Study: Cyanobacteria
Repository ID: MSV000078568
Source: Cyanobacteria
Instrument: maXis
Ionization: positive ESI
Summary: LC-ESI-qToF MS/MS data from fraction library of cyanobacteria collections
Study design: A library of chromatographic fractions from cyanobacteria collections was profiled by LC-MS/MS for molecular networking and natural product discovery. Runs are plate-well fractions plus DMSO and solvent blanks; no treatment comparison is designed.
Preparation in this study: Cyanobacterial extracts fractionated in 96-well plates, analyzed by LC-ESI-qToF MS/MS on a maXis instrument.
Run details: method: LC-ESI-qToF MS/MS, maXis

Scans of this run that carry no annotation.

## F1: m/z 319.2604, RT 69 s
|No.|mz|Rel. Int. %|
|:---|:---|:---|
|1|116.970|19|
|2|123.079|8|
|3|137.003|10|
|4|142.963|9|
|5|150.950|9|
|6|155.014|8|
|7|161.951|9|
|8|162.973|100|
|9|163.976|17|
|10|164.966|12|
|11|180.984|12|
|12|189.134|8|
|13|209.975|9|
|14|240.987|83|
|15|242.981|14|
|16|252.002|8|
|17|257.194|8|
|18|317.206|9|

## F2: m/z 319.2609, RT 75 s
|No.|mz|Rel. Int. %|
|:---|:---|:---|
|1|119.086|6|
|2|134.973|6|
|3|162.973|100|
|4|163.975|6|
|5|164.964|5|
|6|180.981|16|
|7|201.888|5|
|8|215.075|6|
|9|233.074|5|
|10|238.907|5|
|11|240.990|39|
|12|241.987|5|
|13|242.136|6|
|14|242.977|8|
|15|243.100|6|
|16|243.125|6|
|17|281.163|6|
|18|317.208|5|

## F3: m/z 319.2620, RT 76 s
|No.|mz|Rel. Int. %|
|:---|:---|:---|
|1|135.948|6|
|2|146.005|7|
|3|146.993|7|
|4|162.128|6|
|5|162.972|100|
|6|163.973|10|
|7|180.982|19|
|8|182.939|7|
|9|192.178|6|
|10|226.977|6|
|11|238.898|6|
|12|239.246|6|
|13|240.226|6|
|14|240.987|41|
|15|242.978|7|
|16|250.963|8|
|17|272.965|6|
|18|317.184|6|

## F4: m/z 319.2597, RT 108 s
|No.|mz|Rel. Int. %|
|:---|:---|:---|
|1|157.100|9|
|2|162.972|100|
|3|163.978|10|
|4|164.972|8|
|5|166.968|7|
|6|177.161|7|
|7|180.956|10|
|8|180.984|17|
|9|205.059|9|
|10|233.129|9|
|11|240.985|25|
|12|241.991|7|
|13|255.925|8|
|14|258.983|8|
|15|259.119|7|
|16|263.297|7|
|17|317.142|8|
|18|317.202|7|

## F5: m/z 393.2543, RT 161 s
|No.|mz|Rel. Int. %|
|:---|:---|:---|
|1|148.969|25|
|2|149.032|21|
|3|179.103|18|
|4|185.113|30|
|5|197.116|37|
|6|209.045|19|
|7|228.919|21|
|8|233.076|100|
|9|254.098|19|
|10|257.118|19|
|11|258.069|20|
|12|265.950|18|
|13|269.194|22|
|14|283.086|19|
|15|312.967|21|
|16|315.075|35|
|17|324.923|21|
|18|327.111|23|

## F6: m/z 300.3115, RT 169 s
|No.|mz|Rel. Int. %|
|:---|:---|:---|
|1|95.087|78|
|2|107.090|68|
|3|129.064|70|
|4|135.021|61|
|5|140.144|65|
|6|151.075|65|
|7|182.106|100|
|8|192.187|67|
|9|209.166|65|
|10|219.104|96|
|11|221.080|72|
|12|221.108|71|
|13|222.120|92|
|14|257.245|67|
|15|258.130|65|
|16|262.087|63|
|17|264.228|76|
|18|285.073|66|

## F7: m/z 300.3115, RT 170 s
|No.|mz|Rel. Int. %|
|:---|:---|:---|
|1|123.045|26|
|2|124.085|27|
|3|140.143|48|
|4|141.049|28|
|5|162.972|75|
|6|177.016|32|
|7|207.899|30|
|8|211.935|26|
|9|215.105|26|
|10|219.097|57|
|11|220.102|100|
|12|226.082|30|
|13|236.102|26|
|14|237.167|27|
|15|257.245|33|
|16|262.087|30|
|17|267.108|27|
|18|281.137|53|

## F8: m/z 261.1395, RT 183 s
|No.|mz|Rel. Int. %|
|:---|:---|:---|
|1|110.966|28|
|2|123.120|25|
|3|145.069|25|
|4|152.988|25|
|5|158.056|25|
|6|165.127|25|
|7|185.114|100|
|8|193.079|27|
|9|203.148|26|
|10|213.122|25|
|11|216.098|47|
|12|232.130|31|
|13|234.114|53|
|14|241.103|29|
|15|245.059|30|
|16|254.145|27|
|17|256.027|26|
|18|259.110|40|

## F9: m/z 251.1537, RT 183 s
|No.|mz|Rel. Int. %|
|:---|:---|:---|
|1|119.052|37|
|2|129.071|79|
|3|135.100|36|
|4|139.035|37|
|5|140.994|40|
|6|158.056|42|
|7|162.973|54|
|8|165.093|37|
|9|175.145|39|
|10|180.942|37|
|11|182.066|41|
|12|189.128|41|
|13|201.071|37|
|14|205.013|39|
|15|235.129|51|
|16|245.196|40|
|17|249.108|100|
|18|249.148|69|

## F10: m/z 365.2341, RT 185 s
|No.|mz|Rel. Int. %|
|:---|:---|:---|
|1|89.057|18|
|2|115.017|18|
|3|123.008|18|
|4|163.011|25|
|5|174.072|19|
|6|195.102|41|
|7|207.095|28|
|8|231.091|19|
|9|239.089|21|
|10|251.119|24|
|11|257.128|27|
|12|290.159|21|
|13|319.148|19|
|14|324.158|18|
|15|331.185|24|
|16|363.180|100|
|17|363.217|23|
|18|365.229|68|

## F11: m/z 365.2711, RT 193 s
|No.|mz|Rel. Int. %|
|:---|:---|:---|
|1|121.104|25|
|2|160.130|26|
|3|163.110|25|
|4|164.075|24|
|5|227.104|30|
|6|234.112|22|
|7|253.080|22|
|8|264.224|27|
|9|265.199|23|
|10|267.157|22|
|11|277.071|22|
|12|279.162|22|
|13|299.163|23|
|14|317.129|47|
|15|345.161|26|
|16|346.177|25|
|17|363.175|100|
|18|363.215|53|

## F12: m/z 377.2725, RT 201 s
|No.|mz|Rel. Int. %|
|:---|:---|:---|
|1|123.043|28|
|2|167.083|27|
|3|193.090|29|
|4|193.987|30|
|5|196.086|32|
|6|201.168|33|
|7|219.140|51|
|8|237.054|29|
|9|238.035|30|
|10|247.142|37|
|11|251.087|29|
|12|268.147|33|
|13|299.122|30|
|14|334.161|30|
|15|343.224|35|
|16|347.150|41|
|17|363.230|30|
|18|375.215|100|

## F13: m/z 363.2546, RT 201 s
|No.|mz|Rel. Int. %|
|:---|:---|:---|
|1|119.087|44|
|2|124.050|45|
|3|131.083|79|
|4|133.101|45|
|5|153.127|49|
|6|155.049|45|
|7|166.095|46|
|8|195.100|82|
|9|197.129|52|
|10|211.066|46|
|11|213.018|47|
|12|218.081|46|
|13|227.161|45|
|14|253.239|45|
|15|267.079|48|
|16|347.187|49|
|17|361.159|100|
|18|361.196|75|

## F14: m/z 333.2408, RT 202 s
|No.|mz|Rel. Int. %|
|:---|:---|:---|
|1|129.069|14|
|2|143.082|22|
|3|145.097|20|
|4|191.113|12|
|5|200.119|13|
|6|214.088|13|
|7|217.165|12|
|8|222.088|13|
|9|239.170|13|
|10|241.079|13|
|11|253.954|12|
|12|257.047|12|
|13|259.183|17|
|14|267.099|13|
|15|285.106|12|
|16|317.219|13|
|17|331.148|29|
|18|331.187|100|

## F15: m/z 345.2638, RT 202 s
|No.|mz|Rel. Int. %|
|:---|:---|:---|
|1|91.059|55|
|2|107.083|57|
|3|147.078|56|
|4|163.079|54|
|5|194.060|57|
|6|201.085|85|
|7|233.072|54|
|8|247.136|58|
|9|260.134|100|
|10|266.150|55|
|11|268.115|68|
|12|275.196|62|
|13|282.237|55|
|14|294.941|54|
|15|301.134|90|
|16|303.156|75|
|17|307.187|62|
|18|327.160|54|

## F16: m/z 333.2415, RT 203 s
|No.|mz|Rel. Int. %|
|:---|:---|:---|
|1|117.069|14|
|2|135.089|15|
|3|136.034|13|
|4|149.139|14|
|5|155.102|28|
|6|166.126|14|
|7|178.948|15|
|8|185.129|14|
|9|197.046|13|
|10|201.075|13|
|11|219.026|13|
|12|222.067|14|
|13|237.112|14|
|14|253.142|16|
|15|256.152|13|
|16|256.964|17|
|17|290.097|13|
|18|331.189|100|

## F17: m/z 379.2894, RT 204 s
|No.|mz|Rel. Int. %|
|:---|:---|:---|
|1|166.062|3|
|2|174.105|4|
|3|177.082|4|
|4|199.107|4|
|5|209.119|6|
|6|211.093|3|
|7|218.946|4|
|8|267.157|4|
|9|281.101|4|
|10|295.149|4|
|11|301.108|3|
|12|302.172|3|
|13|324.199|4|
|14|332.126|4|
|15|335.949|4|
|16|363.697|4|
|17|377.187|3|
|18|377.229|100|

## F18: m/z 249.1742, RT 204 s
|No.|mz|Rel. Int. %|
|:---|:---|:---|
|1|123.043|49|
|2|127.076|49|
|3|139.073|45|
|4|143.053|44|
|5|144.983|55|
|6|163.067|55|
|7|167.071|54|
|8|174.068|44|
|9|178.071|68|
|10|179.108|63|
|11|189.114|49|
|12|191.104|60|
|13|194.120|45|
|14|196.962|47|
|15|199.054|61|
|16|209.103|47|
|17|220.093|44|
|18|247.138|100|

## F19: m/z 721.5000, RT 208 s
|No.|mz|Rel. Int. %|
|:---|:---|:---|
|1|245.078|10|
|2|255.092|12|
|3|263.093|17|
|4|279.139|14|
|5|331.191|13|
|6|347.156|12|
|7|363.212|19|
|8|365.127|12|
|9|365.162|12|
|10|365.227|56|
|11|376.231|28|
|12|379.243|100|
|13|380.245|29|
|14|381.248|14|
|15|393.224|13|
|16|619.348|12|
|17|642.334|11|
|18|717.435|12|

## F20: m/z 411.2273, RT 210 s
|No.|mz|Rel. Int. %|
|:---|:---|:---|
|1|131.091|36|
|2|163.999|35|
|3|171.116|36|
|4|172.946|34|
|5|194.123|37|
|6|197.045|36|
|7|227.146|35|
|8|263.112|36|
|9|275.097|34|
|10|311.209|34|
|11|312.186|34|
|12|334.211|34|
|13|341.189|37|
|14|376.243|42|
|15|408.230|35|
|16|409.217|100|
|17|409.248|76|
|18|411.232|41|

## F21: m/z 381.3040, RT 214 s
|No.|mz|Rel. Int. %|
|:---|:---|:---|
|1|113.058|10|
|2|123.114|10|
|3|133.099|10|
|4|209.114|10|
|5|213.117|11|
|6|237.078|12|
|7|245.190|10|
|8|279.119|10|
|9|280.061|10|
|10|285.684|13|
|11|293.173|10|
|12|302.217|10|
|13|341.193|10|
|14|347.187|12|
|15|363.238|14|
|16|371.147|10|
|17|379.213|16|
|18|379.245|100|

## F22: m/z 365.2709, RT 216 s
|No.|mz|Rel. Int. %|
|:---|:---|:---|
|1|109.946|27|
|2|131.086|32|
|3|159.113|33|
|4|160.122|25|
|5|167.092|22|
|6|169.040|25|
|7|177.119|23|
|8|199.110|23|
|9|202.126|22|
|10|207.173|22|
|11|208.085|22|
|12|237.162|22|
|13|245.848|23|
|14|246.132|22|
|15|281.057|28|
|16|292.175|23|
|17|363.169|47|
|18|363.216|100|

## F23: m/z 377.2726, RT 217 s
|No.|mz|Rel. Int. %|
|:---|:---|:---|
|1|109.027|43|
|2|134.954|45|
|3|144.083|42|
|4|155.108|43|
|5|178.079|46|
|6|180.098|67|
|7|191.066|100|
|8|221.048|48|
|9|227.200|44|
|10|240.094|45|
|11|241.179|82|
|12|249.082|54|
|13|297.081|47|
|14|331.213|73|
|15|333.204|43|
|16|340.157|46|
|17|360.247|43|
|18|375.208|75|

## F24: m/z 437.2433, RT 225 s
|No.|mz|Rel. Int. %|
|:---|:---|:---|
|1|151.077|65|
|2|225.096|67|
|3|225.933|91|
|4|283.026|75|
|5|319.124|67|
|6|323.171|88|
|7|337.201|74|
|8|349.169|100|
|9|350.110|72|
|10|350.162|64|
|11|353.171|64|
|12|357.199|80|
|13|362.680|77|
|14|367.143|68|
|15|389.173|81|
|16|421.681|80|
|17|435.158|65|
|18|435.225|80|

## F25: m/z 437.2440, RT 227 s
|No.|mz|Rel. Int. %|
|:---|:---|:---|
|1|157.095|64|
|2|157.120|64|
|3|160.123|68|
|4|179.082|73|
|5|197.138|100|
|6|219.138|63|
|7|239.244|67|
|8|283.117|60|
|9|291.073|72|
|10|298.159|63|
|11|356.195|69|
|12|359.157|76|
|13|360.248|62|
|14|378.108|67|
|15|406.099|71|
|16|435.188|62|
|17|435.234|81|
|18|437.248|81|

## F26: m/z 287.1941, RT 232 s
|No.|mz|Rel. Int. %|
|:---|:---|:---|
|1|143.098|56|
|2|146.121|59|
|3|147.116|52|
|4|149.100|55|
|5|151.035|56|
|6|152.939|52|
|7|155.041|57|
|8|155.058|53|
|9|179.145|68|
|10|211.107|53|
|11|218.057|52|
|12|218.113|58|
|13|220.122|100|
|14|245.118|63|
|15|250.123|62|
|16|267.124|83|
|17|269.119|62|
|18|285.306|91|

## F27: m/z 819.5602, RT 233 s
|No.|mz|Rel. Int. %|
|:---|:---|:---|
|1|163.085|10|
|2|181.119|8|
|3|270.315|9|
|4|273.143|9|
|5|372.693|9|
|6|379.241|7|
|7|403.242|8|
|8|405.258|30|
|9|406.267|12|
|10|409.279|7|
|11|437.190|100|
|12|438.194|22|
|13|439.200|8|
|14|465.223|11|
|15|576.816|8|
|16|794.390|7|
|17|817.448|8|
|18|817.554|7|

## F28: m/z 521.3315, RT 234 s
|No.|mz|Rel. Int. %|
|:---|:---|:---|
|1|107.085|30|
|2|135.103|31|
|3|221.163|32|
|4|251.161|33|
|5|252.165|32|
|6|273.138|77|
|7|291.108|31|
|8|291.188|65|
|9|310.223|30|
|10|346.014|32|
|11|361.230|100|
|12|426.193|30|
|13|453.219|35|
|14|486.223|31|
|15|503.278|43|
|16|506.268|48|
|17|519.288|34|
|18|519.302|44|

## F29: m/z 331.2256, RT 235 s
|No.|mz|Rel. Int. %|
|:---|:---|:---|
|1|65.908|3|
|2|94.127|4|
|3|105.066|4|
|4|149.105|3|
|5|161.129|4|
|6|168.998|3|
|7|174.076|3|
|8|189.129|4|
|9|195.139|3|
|10|227.107|4|
|11|239.160|4|
|12|251.161|100|
|13|252.067|3|
|14|252.164|19|
|15|253.165|5|
|16|285.133|3|
|17|311.097|4|
|18|329.166|8|

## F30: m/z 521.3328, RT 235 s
|No.|mz|Rel. Int. %|
|:---|:---|:---|
|1|143.034|23|
|2|159.134|21|
|3|175.112|24|
|4|181.114|23|
|5|193.082|29|
|6|194.162|24|
|7|206.836|21|
|8|257.121|21|
|9|259.122|41|
|10|273.142|30|
|11|290.097|22|
|12|291.192|45|
|13|296.125|21|
|14|296.190|21|
|15|352.374|22|
|16|361.236|100|
|17|412.096|29|
|18|519.264|34|

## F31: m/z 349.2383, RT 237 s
|No.|mz|Rel. Int. %|
|:---|:---|:---|
|1|64.918|20|
|2|129.069|19|
|3|180.988|20|
|4|195.098|34|
|5|221.112|51|
|6|233.114|23|
|7|239.259|20|
|8|251.125|100|
|9|260.114|22|
|10|261.151|20|
|11|269.129|20|
|12|273.145|25|
|13|303.190|20|
|14|305.124|22|
|15|319.188|22|
|16|347.183|53|
|17|347.256|31|
|18|349.234|45|

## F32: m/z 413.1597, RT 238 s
|No.|mz|Rel. Int. %|
|:---|:---|:---|
|1|109.046|14|
|2|119.085|10|
|3|177.108|10|
|4|211.062|12|
|5|216.146|10|
|6|258.060|13|
|7|280.977|10|
|8|292.901|10|
|9|313.174|19|
|10|325.946|10|
|11|331.186|100|
|12|332.191|39|
|13|333.191|20|
|14|354.169|10|
|15|369.221|11|
|16|377.206|11|
|17|411.111|23|
|18|411.280|11|

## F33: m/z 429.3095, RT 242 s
|No.|mz|Rel. Int. %|
|:---|:---|:---|
|1|108.996|77|
|2|141.065|56|
|3|157.125|56|
|4|165.160|64|
|5|219.037|64|
|6|227.134|60|
|7|237.081|52|
|8|251.102|53|
|9|259.103|52|
|10|262.129|52|
|11|269.125|53|
|12|270.112|53|
|13|283.086|53|
|14|291.060|54|
|15|298.138|56|
|16|352.190|53|
|17|353.164|100|
|18|369.259|59|

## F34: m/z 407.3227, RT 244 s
|No.|mz|Rel. Int. %|
|:---|:---|:---|
|1|106.035|42|
|2|129.961|41|
|3|149.037|45|
|4|150.137|42|
|5|178.004|49|
|6|199.062|47|
|7|199.109|41|
|8|217.033|41|
|9|220.054|46|
|10|248.119|45|
|11|289.145|45|
|12|304.074|46|
|13|314.172|41|
|14|327.035|41|
|15|331.191|86|
|16|332.189|63|
|17|340.164|43|
|18|405.259|100|

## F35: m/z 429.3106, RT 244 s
|No.|mz|Rel. Int. %|
|:---|:---|:---|
|1|121.064|74|
|2|133.065|68|
|3|151.109|78|
|4|160.995|69|
|5|165.091|76|
|6|168.047|75|
|7|175.958|72|
|8|176.066|72|
|9|222.117|63|
|10|251.100|69|
|11|278.185|68|
|12|283.119|99|
|13|327.165|75|
|14|351.174|68|
|15|364.197|65|
|16|369.186|65|
|17|369.225|68|
|18|404.187|100|

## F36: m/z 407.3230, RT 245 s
|No.|mz|Rel. Int. %|
|:---|:---|:---|
|1|129.069|18|
|2|158.059|20|
|3|177.095|19|
|4|205.099|18|
|5|217.018|18|
|6|253.061|21|
|7|267.063|18|
|8|289.135|18|
|9|293.081|25|
|10|314.059|26|
|11|320.122|18|
|12|331.181|55|
|13|350.165|19|
|14|360.220|22|
|15|369.182|22|
|16|387.216|18|
|17|405.215|24|
|18|405.259|100|

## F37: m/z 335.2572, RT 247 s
|No.|mz|Rel. Int. %|
|:---|:---|:---|
|1|123.123|12|
|2|147.113|12|
|3|151.106|12|
|4|165.089|12|
|5|167.035|13|
|6|169.034|16|
|7|179.004|12|
|8|179.963|20|
|9|197.972|19|
|10|213.165|12|
|11|235.298|13|
|12|246.185|12|
|13|269.191|12|
|14|291.118|12|
|15|303.689|12|
|16|317.207|13|
|17|322.942|12|
|18|333.202|100|

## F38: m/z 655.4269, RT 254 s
|No.|mz|Rel. Int. %|
|:---|:---|:---|
|1|329.141|5|
|2|337.104|98|
|3|338.106|100|
|4|339.111|19|

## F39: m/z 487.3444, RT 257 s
|No.|mz|Rel. Int. %|
|:---|:---|:---|
|1|105.068|9|
|2|160.992|22|
|3|180.002|11|
|4|237.080|9|
|5|248.081|9|
|6|257.089|9|
|7|262.084|9|
|8|271.085|15|
|9|290.101|15|
|10|291.192|11|
|11|321.242|11|
|12|329.142|14|
|13|331.135|29|
|14|334.097|100|
|15|345.067|9|
|16|347.150|22|
|17|365.159|12|
|18|475.107|13|

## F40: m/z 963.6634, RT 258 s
|No.|mz|Rel. Int. %|
|:---|:---|:---|
|1|168.115|8|
|2|249.079|8|
|3|260.070|11|
|4|329.145|15|
|5|330.135|12|
|6|347.150|68|
|7|348.157|12|
|8|351.147|10|
|9|353.168|37|
|10|365.162|38|
|11|366.167|9|
|12|385.191|13|
|13|637.336|8|
|14|655.350|100|
|15|655.425|8|
|16|656.352|46|
|17|657.358|11|
|18|661.377|9|

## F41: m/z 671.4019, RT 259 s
|No.|mz|Rel. Int. %|
|:---|:---|:---|
|1|151.084|5|
|2|225.081|5|
|3|331.186|13|
|4|334.098|6|
|5|337.103|6|
|6|338.107|11|
|7|345.119|8|
|8|354.169|11|
|9|359.216|8|
|10|361.193|6|
|11|362.242|5|
|12|363.121|13|
|13|363.213|100|
|14|364.217|34|
|15|365.133|7|
|16|381.131|7|
|17|433.670|6|
|18|446.184|5|

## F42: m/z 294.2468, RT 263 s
|No.|mz|Rel. Int. %|
|:---|:---|:---|
|1|91.049|47|
|2|103.056|48|
|3|105.068|47|
|4|121.027|47|
|5|149.134|57|
|6|158.971|45|
|7|159.116|81|
|8|168.918|58|
|9|177.129|48|
|10|214.910|47|
|11|217.156|47|
|12|229.133|48|
|13|229.199|54|
|14|233.149|100|
|15|247.173|51|
|16|255.060|48|
|17|274.186|47|
|18|279.152|50|

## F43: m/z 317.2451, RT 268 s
|No.|mz|Rel. Int. %|
|:---|:---|:---|
|1|51.071|46|
|2|109.029|34|
|3|149.057|93|
|4|157.095|36|
|5|162.974|37|
|6|171.114|41|
|7|223.097|41|
|8|234.145|36|
|9|240.988|43|
|10|255.135|57|
|11|256.136|36|
|12|269.184|37|
|13|280.117|36|
|14|299.196|100|
|15|301.205|36|
|16|315.152|63|
|17|315.185|52|
|18|315.222|61|

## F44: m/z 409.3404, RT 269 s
|No.|mz|Rel. Int. %|
|:---|:---|:---|
|1|143.096|7|
|2|171.118|6|
|3|221.034|6|
|4|227.035|6|
|5|283.062|6|
|6|293.169|7|
|7|314.049|5|
|8|326.129|6|
|9|328.152|5|
|10|331.140|5|
|11|331.187|100|
|12|332.190|25|
|13|333.200|26|
|14|333.240|6|
|15|357.130|6|
|16|407.157|6|
|17|407.241|6|
|18|407.278|13|

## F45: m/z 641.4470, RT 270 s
|No.|mz|Rel. Int. %|
|:---|:---|:---|
|1|155.081|7|
|2|229.130|7|
|3|237.077|6|
|4|237.161|8|
|5|265.081|7|
|6|269.119|6|
|7|295.084|8|
|8|308.155|7|
|9|315.163|10|
|10|328.133|6|
|11|331.186|100|
|12|332.193|35|
|13|332.253|7|
|14|333.197|9|
|15|337.105|14|
|16|365.160|10|
|17|367.163|6|
|18|487.176|7|

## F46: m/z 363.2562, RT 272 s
|No.|mz|Rel. Int. %|
|:---|:---|:---|
|1|127.033|7|
|2|133.058|7|
|3|165.084|7|
|4|185.013|9|
|5|204.100|7|
|6|207.136|11|
|7|248.134|10|
|8|248.175|8|
|9|264.162|9|
|10|276.169|15|
|11|277.170|7|
|12|316.154|7|
|13|317.169|16|
|14|319.835|8|
|15|324.156|7|
|16|345.201|24|
|17|353.154|7|
|18|361.234|100|

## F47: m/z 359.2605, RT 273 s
|No.|mz|Rel. Int. %|
|:---|:---|:---|
|1|131.082|71|
|2|133.063|50|
|3|141.144|54|
|4|147.114|57|
|5|149.042|60|
|6|161.101|65|
|7|207.139|51|
|8|215.032|50|
|9|229.124|56|
|10|231.177|58|
|11|249.145|68|
|12|269.145|67|
|13|315.155|69|
|14|339.251|50|
|15|349.209|51|
|16|351.243|61|
|17|357.172|52|
|18|357.202|100|

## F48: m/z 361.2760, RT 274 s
|No.|mz|Rel. Int. %|
|:---|:---|:---|
|1|157.022|54|
|2|160.990|56|
|3|167.002|58|
|4|169.107|74|
|5|186.035|56|
|6|219.146|53|
|7|221.169|58|
|8|222.134|71|
|9|223.127|66|
|10|233.149|68|
|11|245.078|61|
|12|250.120|56|
|13|259.161|54|
|14|276.167|100|
|15|283.897|85|
|16|315.154|94|
|17|341.134|60|
|18|359.221|98|

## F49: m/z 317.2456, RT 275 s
|No.|mz|Rel. Int. %|
|:---|:---|:---|
|1|149.089|3|
|2|299.263|100|
|3|300.263|18|
|4|301.271|5|
|5|315.298|6|

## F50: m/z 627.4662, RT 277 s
|No.|mz|Rel. Int. %|
|:---|:---|:---|
|1|171.106|4|
|2|242.231|4|
|3|263.210|5|
|4|315.299|100|
|5|316.302|15|
|6|317.305|5|
|7|317.347|18|
|8|331.328|8|
|9|333.315|87|
|10|334.321|19|
|11|337.247|6|
|12|351.335|25|
|13|352.340|8|
|14|353.357|4|
|15|591.628|21|
|16|592.627|5|
|17|609.645|19|
|18|610.649|20|

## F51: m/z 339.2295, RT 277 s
|No.|mz|Rel. Int. %|
|:---|:---|:---|
|1|107.129|15|
|2|250.251|15|
|3|255.246|14|
|4|259.282|16|
|5|261.235|17|
|6|263.275|14|
|7|264.303|14|
|8|277.333|21|
|9|296.704|15|
|10|303.361|40|
|11|309.015|14|
|12|320.966|15|
|13|321.317|15|
|14|321.385|28|
|15|322.283|16|
|16|322.376|18|
|17|337.250|100|
|18|337.355|14|

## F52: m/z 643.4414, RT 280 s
|No.|mz|Rel. Int. %|
|:---|:---|:---|
|1|189.092|6|
|2|213.126|5|
|3|329.265|12|
|4|330.272|5|
|5|331.277|100|
|6|332.278|25|
|7|333.285|10|
|8|333.348|5|
|9|347.300|6|
|10|347.367|6|
|11|348.303|6|
|12|349.295|16|
|13|349.396|5|
|14|350.301|7|
|15|353.294|6|
|16|605.606|7|
|17|607.606|5|
|18|608.606|10|

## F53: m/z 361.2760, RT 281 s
|No.|mz|Rel. Int. %|
|:---|:---|:---|
|1|45.922|26|
|2|135.173|30|
|3|145.127|28|
|4|187.113|27|
|5|217.249|31|
|6|275.324|26|
|7|277.334|45|
|8|281.290|26|
|9|300.208|29|
|10|315.291|42|
|11|315.320|36|
|12|318.350|36|
|13|319.331|27|
|14|324.345|28|
|15|341.291|43|
|16|347.323|34|
|17|359.276|30|
|18|359.373|100|

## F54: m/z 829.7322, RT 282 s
|No.|mz|Rel. Int. %|
|:---|:---|:---|
|1|133.157|44|
|2|183.201|39|
|3|209.224|34|
|4|213.248|34|
|5|249.291|54|
|6|251.313|34|
|7|273.303|44|
|8|277.335|100|
|9|278.336|72|
|10|367.415|34|
|11|369.435|42|
|12|427.506|52|
|13|459.545|40|
|14|471.545|75|
|15|473.565|41|
|16|537.517|43|
|17|553.658|55|
|18|811.973|37|

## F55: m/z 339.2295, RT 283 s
|No.|mz|Rel. Int. %|
|:---|:---|:---|
|1|123.134|41|
|2|133.160|44|
|3|147.179|59|
|4|156.160|44|
|5|163.106|65|
|6|185.195|40|
|7|196.122|44|
|8|223.276|46|
|9|243.193|40|
|10|261.216|56|
|11|265.235|68|
|12|277.333|69|
|13|279.288|39|
|14|303.361|95|
|15|319.363|55|
|16|321.317|67|
|17|337.251|100|
|18|337.306|44|

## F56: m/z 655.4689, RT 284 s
|No.|mz|Rel. Int. %|
|:---|:---|:---|
|1|289.189|5|
|2|317.338|8|
|3|320.039|4|
|4|331.280|4|
|5|339.340|10|
|6|358.302|6|
|7|359.371|5|
|8|361.320|4|
|9|361.388|100|
|10|362.354|4|
|11|362.393|26|
|12|363.369|5|
|13|365.382|27|
|14|366.395|6|
|15|381.356|4|
|16|536.585|4|
|17|577.585|4|
|18|636.622|5|

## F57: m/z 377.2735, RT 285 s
|No.|mz|Rel. Int. %|
|:---|:---|:---|
|1|159.113|29|
|2|189.067|32|
|3|247.156|30|
|4|262.146|34|
|5|277.274|87|
|6|278.268|32|
|7|315.227|73|
|8|316.234|50|
|9|317.220|49|
|10|317.270|29|
|11|323.225|34|
|12|333.245|100|
|13|334.245|55|
|14|339.209|32|
|15|340.262|31|
|16|351.259|64|
|17|352.266|52|
|18|374.296|28|

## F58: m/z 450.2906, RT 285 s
|No.|mz|Rel. Int. %|
|:---|:---|:---|
|1|140.064|67|
|2|239.143|64|
|3|243.121|65|
|4|259.155|72|
|5|269.986|77|
|6|295.266|83|
|7|301.202|70|
|8|319.294|64|
|9|333.243|87|
|10|335.276|68|
|11|339.254|94|
|12|350.247|72|
|13|369.234|77|
|14|373.241|65|
|15|397.982|70|
|16|418.345|70|
|17|432.333|94|
|18|433.338|100|

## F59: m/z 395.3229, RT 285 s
|No.|mz|Rel. Int. %|
|:---|:---|:---|
|1|135.145|4|
|2|157.101|5|
|3|169.081|4|
|4|203.078|5|
|5|261.171|6|
|6|293.232|5|
|7|299.259|9|
|8|317.275|100|
|9|318.279|32|
|10|319.280|5|
|11|331.207|7|
|12|333.228|5|
|13|334.246|8|
|14|337.232|4|
|15|364.275|4|
|16|367.263|5|
|17|393.290|8|
|18|393.336|6|

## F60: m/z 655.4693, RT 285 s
|No.|mz|Rel. Int. %|
|:---|:---|:---|
|1|177.162|7|
|2|244.131|7|
|3|279.168|7|
|4|301.240|7|
|5|318.221|7|
|6|325.289|9|
|7|333.275|9|
|8|339.263|15|
|9|349.223|8|
|10|355.282|7|
|11|361.310|100|
|12|362.312|13|
|13|365.309|22|
|14|409.327|8|
|15|437.226|7|
|16|484.436|8|
|17|506.179|7|
|18|653.533|14|
